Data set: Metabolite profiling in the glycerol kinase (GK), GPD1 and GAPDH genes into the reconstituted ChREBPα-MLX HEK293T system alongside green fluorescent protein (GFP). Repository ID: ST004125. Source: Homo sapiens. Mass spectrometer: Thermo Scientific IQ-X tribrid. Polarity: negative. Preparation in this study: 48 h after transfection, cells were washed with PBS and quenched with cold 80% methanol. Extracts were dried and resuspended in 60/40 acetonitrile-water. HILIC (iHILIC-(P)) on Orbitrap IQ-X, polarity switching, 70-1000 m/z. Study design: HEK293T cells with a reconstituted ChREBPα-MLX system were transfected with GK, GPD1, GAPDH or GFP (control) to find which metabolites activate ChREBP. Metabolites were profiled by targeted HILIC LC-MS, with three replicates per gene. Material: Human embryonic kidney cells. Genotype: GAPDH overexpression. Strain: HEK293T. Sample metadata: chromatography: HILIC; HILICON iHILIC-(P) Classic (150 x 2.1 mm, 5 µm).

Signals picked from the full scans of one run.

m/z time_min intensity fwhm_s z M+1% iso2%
93.071 2.07 5.4e4 6 - - -
568.361 2.07 5.3e4 7 1 35 -
295.140 2.07 4.7e4 6 - - -
580.325 2.07 4.4e4 6 - - -
205.144 2.07 3.8e4 6 - - -
199.072 2.07 3.7e4 7 - - -
221.103 2.07 3.7e4 9 - - -
198.118 2.07 3.6e4 6 - - -
203.002 2.07 3.2e4 8 - - -
194.046 2.07 3.0e4 6 - - -
328.187 2.07 2.7e4 11 - - -
568.325 2.07 2.6e4 6 - - -
349.177 2.07 1.4e4 6 - - -
99.009 2.10 1.8e5 6 - - -
144.067 2.10 1.6e5 9 - - -
151.007 2.10 1.4e5 8 - - -
537.331 2.10 1.3e5 6 - - -
111.045 2.10 1.3e5 19 - - -
206.049 2.10 1.2e5 9 1 9 -
219.087 2.10 1.1e5 14 1 9 16
80.965 2.10 1.0e5 71 - - -
105.056 2.10 9.4e4 4 - - -
247.119 2.10 7.4e4 14 - - -
494.325 2.10 7.1e4 7 1 27 -
78.959 2.10 6.2e4 11 - - -
180.019 2.10 4.6e4 7 - - -
117.019 2.10 4.2e4 68 - - -
125.001 2.10 3.9e4 9 - - -
421.272 2.10 3.5e4 8 - - -
433.236 2.10 3.2e4 8 - - -
530.301 2.10 2.8e4 8 - - -
431.217 2.10 2.6e4 6 - - -
133.992 2.10 2.6e4 6 - - -
273.091 2.10 2.4e4 10 - - -
227.201 2.10 2.3e4 9 - - -
82.030 2.10 1.9e4 48 - - -
148.024 2.10 1.9e4 11 - - -
360.177 2.10 1.8e4 9 - - -
253.086 2.10 1.8e4 19 - - -
313.165 2.10 1.7e4 12 - - -
185.082 2.12 2.0e5 9 - - -
177.077 2.12 1.8e5 14 - - -
177.023 2.12 1.5e5 6 - - -
407.220 2.12 1.4e5 6 - - -
203.129 2.12 1.3e5 12 1 11 -
83.050 2.12 1.1e5 9 - - -
395.257 2.12 1.1e5 6 - - -
131.035 2.12 9.0e4 12 - - -
98.061 2.12 8.4e4 8 - - -
126.056 2.12 7.8e4 9 - - -
259.076 2.12 5.8e4 6 - - -
201.124 2.12 2.7e4 14 - - -
96.045 2.12 1.7e4 11 - - -
284.125 2.12 1.6e4 11 - - -
91.022 2.15 1.9e5 6 - - -
227.104 2.15 1.2e5 8 - - -
227.140 2.15 8.6e4 14 1 13 -
178.018 2.15 6.6e4 9 - - -
102.056 2.15 5.3e4 45 - - -
255.124 2.15 5.1e4 9 - - -
231.135 2.15 5.1e4 8 - - -
93.001 2.15 4.2e4 8 - - -
74.991 2.15 3.2e4 6 - - -
163.061 2.15 3.0e4 36 - - -
125.024 2.15 2.9e4 19 - - -
191.129 2.15 1.9e4 6 - - -
127.051 2.15 1.8e4 55 - - -
110.025 2.15 1.7e4 67 - - -
185.057 2.15 1.5e4 9 - - -
381.204 2.17 1.3e5 6 - - -
85.029 2.17 1.2e5 8 - - -
103.039 2.17 3.7e4 8 - - -
273.171 2.17 2.7e4 6 - - -
127.004 2.17 2.7e4 6 - - -
79.957 2.17 2.5e4 8 - - -
324.193 2.17 2.2e4 8 - - -
145.087 2.20 2.0e5 8 - - -
131.071 2.20 1.9e5 6 - - -
137.035 2.20 1.6e5 5 - - -
243.160 2.20 1.4e5 6 1 16 -
100.040 2.20 1.4e5 15 - - -
252.055 2.20 1.1e5 5 - - -
277.017 2.20 1.1e5 5 - - -
218.103 2.20 1.1e5 5 - - -
316.151 2.20 9.3e4 8 - - -
251.113 2.20 9.3e4 5 - - -
189.113 2.20 7.9e4 6 - - -
174.077 2.20 7.1e4 8 - - -
161.045 2.20 6.6e4 36 - - -
121.076 2.20 6.3e4 11 - - -
187.109 2.20 5.7e4 6 - - -
175.097 2.20 5.3e4 6 - - -
314.172 2.20 4.5e4 6 - - -
328.151 2.20 3.7e4 6 - - -
155.035 2.20 3.0e4 8 - - -
222.044 2.20 2.8e4 9 - - -
284.161 2.20 2.4e4 5 - - -
189.040 2.20 2.4e4 8 - - -
213.124 2.20 2.1e4 6 - - -
285.171 2.20 2.1e4 8 - - -
138.056 2.20 1.9e4 6 - - -
249.098 2.20 1.7e4 33 - - -
342.167 2.20 1.7e4 20 - - -
225.077 2.20 1.3e4 6 - - -
201.088 2.22 1.4e5 5 - - -
98.025 2.22 1.3e5 57 - - -
204.066 2.22 1.2e5 5 1 23 -
97.029 2.22 1.1e5 8 - - -
116.043 2.22 1.0e5 6 - - -
207.087 2.22 8.8e4 6 - - -
229.144 2.22 8.8e4 6 - - -
71.050 2.22 6.9e4 5 - - -
468.198 2.22 6.9e4 5 - - -
191.092 2.22 4.1e4 8 - - -
458.342 2.22 3.9e4 5 - - -
120.012 2.22 3.1e4 8 - - -
115.043 2.22 2.8e4 8 - - -
168.066 2.22 2.6e4 6 - - -
258.145 2.22 2.4e4 6 - - -
306.076 2.22 2.0e4 8 - - -
172.098 2.22 1.7e4 9 - - -
341.183 2.22 1.6e4 5 - - -
139.051 2.22 1.4e4 30 - - -
118.051 2.27 5.9e4 90 - - -
147.030 2.27 3.1e4 27 - - -
227.997 2.27 1.7e4 12 - - -
89.027 2.27 1.6e4 19 - - -
138.941 2.27 1.5e4 57 - - -
96.970 2.30 1.8e5 73 - - -
91.030 2.30 1.2e5 68 - - -
85.004 2.30 8.6e4 56 - - -
140.996 2.30 7.7e4 70 - - -
227.092 2.30 7.3e4 11 1 11 -
88.988 2.30 3.7e4 27 - - -
434.214 2.30 3.3e4 11 - - -
170.997 2.30 2.8e4 34 - - -
295.807 2.30 1.8e4 91 - - -
140.046 2.30 1.7e4 70 - - -
118.958 2.30 1.2e4 48 - - -
194.906 2.33 3.1e4 25 - - -
102.020 2.33 2.5e4 19 - - -
95.980 2.35 6.0e4 91 1 14 -
103.999 2.35 1.5e4 42 - - -
226.085 2.35 1.4e4 46 - - -
253.086 2.35 1.3e4 27 - - -
96.009 2.38 4.0e4 71 - - -
116.035 2.38 2.0e4 69 - - -
133.087 2.38 1.6e4 13 - - -
96.977 2.43 3.1e4 8 - - -
94.983 2.43 2.0e4 33 - - -
339.088 2.43 1.7e4 20 - - -
103.043 2.46 1.7e4 14 - - -
84.951 2.46 1.4e4 9 - - -
144.012 2.48 1.0e5 14 - - -
82.954 2.48 3.4e4 9 - - -
172.958 2.48 2.3e4 39 - - -
155.002 2.48 1.5e4 19 - - -
100.023 2.51 2.0e5 14 - - -
72.993 2.51 4.0e4 16 - - -
185.045 2.53 4.9e4 8 - - -
149.035 2.53 1.4e4 11 - - -
411.144 2.59 3.1e4 25 1 16 -
162.029 2.59 1.4e4 16 - - -
257.078 2.59 1.3e4 14 - - -
87.010 2.59 1.3e4 22 - - -
133.050 2.61 1.3e5 23 1 8 -
241.083 2.61 6.1e4 14 1 10 -
166.051 2.61 5.1e4 11 1 10 -
100.004 2.61 4.5e4 33 - - -
96.977 2.61 3.1e4 19 - - -
179.035 2.61 3.0e4 22 - - -
277.059 2.61 2.5e4 13 - - -
125.036 2.64 5.5e4 16 - - -
217.119 2.64 2.6e4 17 - - -
187.109 2.64 2.2e4 23 - - -
102.020 2.64 1.9e4 26 - - -
163.097 2.69 2.2e4 12 - - -
314.172 2.69 1.3e4 22 - - -
357.061 2.72 1.4e5 9 1 18 -
178.027 2.72 1.2e5 9 2 18 -
144.030 2.77 1.7e5 20 1 5 -
201.088 2.77 6.8e4 16 1 9 -
120.996 2.77 4.2e4 22 - - -
218.093 2.77 3.7e4 14 - - -
191.092 2.77 3.1e4 19 - - -
272.125 2.77 2.4e4 16 - - -
218.087 2.77 1.3e4 8 - - -
132.012 2.79 1.2e5 23 - - -
215.067 2.79 1.2e5 18 1 8 -
186.077 2.79 5.1e4 22 1 10 -
445.199 2.79 4.4e4 15 1 23 -
254.080 2.79 4.0e4 9 - - -
171.077 2.79 3.6e4 23 - - -
202.072 2.79 1.8e4 23 - - -
318.028 2.79 1.7e4 22 - - -
363.141 2.79 1.5e4 11 - - -
256.077 2.79 1.3e4 11 - - -
471.198 2.79 1.2e4 12 - - -
437.214 2.82 1.8e5 11 1 18 3
146.082 2.82 8.2e4 14 1 9 -
148.007 2.82 5.2e4 14 - - -
71.014 2.82 5.1e4 8 - - -
256.059 2.82 4.6e4 17 1 12 -
147.066 2.82 4.1e4 15 - - -
180.033 2.82 3.2e4 15 - - -
219.101 2.82 2.7e4 9 - - -
152.071 2.82 2.4e4 9 - - -
168.070 2.82 2.2e4 8 - - -
475.170 2.82 2.0e4 11 - - -
88.042 2.82 1.7e4 14 - - -
138.056 2.82 1.6e4 11 - - -
459.196 2.82 1.5e4 11 - - -
122.061 2.82 1.4e4 11 - - -
231.044 2.82 1.4e4 22 - - -
180.041 2.82 1.4e4 12 - - -
394.166 2.82 1.3e4 9 - - -
150.056 2.84 1.8e5 9 1 8 -
345.126 2.84 5.9e4 8 1 17 -
395.163 2.84 4.7e4 9 1 22 -
218.113 2.84 4.3e4 12 - - -
344.130 2.84 1.4e4 6 - - -
409.128 2.87 3.3e4 15 1 18 -
468.198 2.87 2.7e4 18 1 20 -
88.043 2.87 1.3e4 11 - - -
444.203 2.87 1.3e4 14 - - -
103.040 2.90 1.3e5 9 1 4 -
322.077 2.90 7.0e4 18 1 15 -
240.085 2.90 4.2e4 15 - - -
96.977 2.90 2.9e4 11 - - -
303.081 2.90 2.4e4 23 - - -
319.054 2.90 2.3e4 21 - - -
155.035 2.90 1.7e4 14 - - -
321.080 2.90 1.7e4 21 - - -
190.076 2.90 1.5e4 11 - - -
266.084 2.92 1.0e5 6 - - -
146.966 2.92 8.2e4 12 - - -
196.028 2.92 6.4e4 12 - - -
244.099 2.92 4.6e4 11 - - -
346.015 2.92 3.1e4 9 - - -
165.041 2.92 2.8e4 9 - - -
162.940 2.92 2.4e4 15 - - -
265.087 2.92 2.2e4 6 - - -
316.739 2.95 2.4e4 9 - - -
231.068 2.95 1.9e4 9 - - -
318.737 2.95 1.3e4 9 - - -
90.030 3.00 1.3e4 5 - - -
87.009 3.07 6.5e4 8 - - -
227.067 3.10 8.0e4 11 1 9 -
263.043 3.12 1.3e4 10 - - -
111.020 3.17 1.3e5 10 - - -
76.970 3.20 1.0e5 10 - - -
281.089 3.20 1.6e4 13 - - -
192.998 3.20 1.6e4 47 - - -
187.046 3.25 1.5e5 34 1 12 -
186.054 3.25 1.8e4 22 - - -
112.040 3.27 1.1e5 18 - - -
115.021 3.27 8.0e4 53 - - -
101.061 3.27 7.8e4 22 - - -
125.035 3.27 2.3e4 6 - - -
317.124 3.27 2.3e4 16 - - -
186.055 3.27 1.4e4 10 - - -
475.169 3.30 3.3e4 29 - - -
257.077 3.30 1.8e4 12 - - -
298.989 3.39 1.3e5 9 - - -
197.808 3.39 4.9e4 9 - - -
187.055 3.39 2.4e4 31 - - -
925.742 3.42 1.6e4 51 - - -
187.031 3.44 5.5e4 16 - - -
316.120 3.47 1.4e5 38 - - -
437.213 3.47 1.2e5 28 1 19 -
189.046 3.47 8.5e4 51 - - -
288.089 3.47 6.3e4 55 - - -
315.124 3.47 3.8e4 38 - - -
459.195 3.47 2.3e4 28 - - -
279.068 3.47 1.7e4 58 - - -
89.004 3.47 1.5e4 35 - - -
429.190 3.47 1.5e4 37 - - -
298.989 3.54 1.1e5 6 - - -
197.808 3.54 8.0e4 7 - - -
195.811 3.54 5.6e4 6 - - -
422.112 3.54 4.5e4 7 - - -
199.805 3.54 3.9e4 12 - - -
114.024 3.54 2.0e4 53 - - -
249.063 3.57 3.0e4 10 - - -
287.093 3.57 1.8e4 61 - - -
89.019 3.59 7.6e4 12 - - -
434.214 3.59 3.3e4 22 - - -
89.039 3.59 1.8e4 34 - - -
447.138 3.59 1.7e4 31 - - -
289.093 3.59 1.6e4 16 - - -
431.164 3.59 1.3e4 13 - - -
71.014 3.64 1.1e5 22 - - -
182.054 3.69 3.2e4 41 - - -
89.046 3.69 1.9e4 16 - - -
188.049 3.69 1.5e4 23 - - -
255.088 3.71 1.9e4 15 - - -
72.993 3.71 1.5e4 17 - - -
188.921 3.71 1.4e4 31 - - -
169.062 3.74 2.9e4 15 - - -
186.923 3.74 2.4e4 20 - - -
186.049 3.74 1.8e4 15 - - -
146.013 3.74 1.4e4 16 - - -
89.034 3.76 5.4e4 12 - - -
250.995 3.76 5.1e4 7 - - -
342.833 3.76 1.9e4 22 - - -
187.049 3.81 1.2e5 34 - - -
88.802 3.81 3.3e4 35 - - -
201.038 3.81 2.2e4 22 - - -
217.012 3.81 2.1e4 13 - - -
270.975 3.81 2.0e4 15 - - -
300.112 3.81 1.9e4 20 - - -
222.015 3.83 4.2e4 17 - - -
89.247 3.83 3.6e4 34 - - -
116.035 3.86 1.1e5 7 - - -
187.050 3.86 1.1e5 7 - - -
89.032 3.86 6.3e4 17 - - -
144.066 3.86 4.2e4 6 - - -
187.053 3.86 3.9e4 4 - - -
178.018 3.86 1.5e4 6 - - -
196.072 3.88 1.3e5 6 - - -
74.025 3.88 1.1e5 6 - - -
133.050 3.88 9.0e4 7 - - -
258.079 3.88 8.5e4 6 1 21 -
298.989 3.88 7.7e4 16 - - -
452.170 3.88 7.4e4 6 1 24 -
189.077 3.88 7.0e4 6 - - -
199.072 3.88 6.7e4 4 - - -
172.061 3.88 6.6e4 6 - - -
344.146 3.88 5.8e4 6 - - -
215.129 3.88 5.6e4 7 - - -
305.117 3.88 3.6e4 6 - - -
130.051 3.88 3.6e4 6 - - -
164.035 3.88 3.2e4 4 - - -
222.044 3.88 3.2e4 6 - - -
163.061 3.88 3.2e4 6 - - -
216.087 3.88 3.0e4 4 - - -
144.030 3.88 2.9e4 6 - - -
149.045 3.88 2.6e4 6 - - -
259.119 3.88 2.0e4 6 - - -
185.057 3.88 1.8e4 4 - - -
152.002 3.91 1.5e5 4 - - -
217.052 3.91 1.4e5 6 - - -
162.023 3.91 1.2e5 7 - - -
87.045 3.91 5.8e4 6 - - -
288.120 3.91 4.9e4 6 - - -
139.051 3.91 4.3e4 4 - - -
216.056 3.91 3.8e4 6 - - -
112.040 3.91 3.6e4 27 - - -
117.056 3.91 2.5e4 7 - - -
159.030 3.91 2.4e4 6 - - -
244.063 3.91 2.2e4 4 - - -
203.092 3.91 1.9e4 6 - - -
107.061 3.91 1.4e4 6 - - -
134.047 3.93 9.5e4 12 1 6 -
189.057 3.93 6.0e4 11 - - -
293.099 3.93 4.9e4 5 - - -
131.010 3.93 4.6e4 6 - - -
184.001 3.93 2.8e4 8 - - -
187.072 3.93 2.4e4 9 - - -
295.807 3.93 2.2e4 78 - - -
147.043 3.93 1.8e4 5 - - -
188.061 3.93 1.5e4 11 - - -
168.028 3.93 1.4e4 6 - - -
217.083 3.95 1.5e5 8 1 8 -
235.039 3.95 8.9e4 6 - - -
420.198 3.95 4.2e4 11 1 21 -
257.066 3.95 2.2e4 8 - - -
155.010 3.98 1.2e5 8 1 6 -
111.020 3.98 9.3e4 9 - - -
229.083 3.98 8.9e4 8 1 10 -
206.082 3.98 5.5e4 9 1 15 -
282.134 3.98 3.4e4 9 1 13 -
318.130 3.98 1.5e4 9 - - -
159.066 3.98 1.4e4 29 - - -
212.007 4.01 1.6e5 6 2 15 -
175.061 4.01 1.1e5 15 1 8 -
91.040 4.01 7.7e4 11 - - -
266.103 4.01 4.1e4 9 1 17 -
250.995 4.01 4.0e4 8 - - -
292.140 4.03 1.9e5 8 1 13 -
172.098 4.03 6.5e4 11 1 8 -
116.017 4.03 3.0e4 12 - - -
160.007 4.03 1.8e4 8 - - -
146.028 4.03 1.6e4 9 - - -
117.036 4.03 1.4e4 12 - - -
185.082 4.06 4.8e4 9 1 8 -
116.959 4.06 3.5e4 18 - - -
309.112 4.06 3.2e4 9 1 13 -
145.014 4.06 2.9e4 11 - - -
172.958 4.06 1.6e4 15 - - -
194.906 4.06 1.5e4 11 - - -
248.150 4.06 1.3e4 9 - - -
255.233 4.08 3.4e4 106 - - -
274.075 4.08 1.5e4 8 - - -
275.047 4.11 4.3e4 8 - - -
259.073 4.11 3.4e4 6 - - -
174.077 4.11 2.0e4 8 - - -
283.264 4.11 1.8e4 36 - - -
172.991 4.11 1.8e4 8 - - -
369.061 4.11 1.4e4 6 - - -
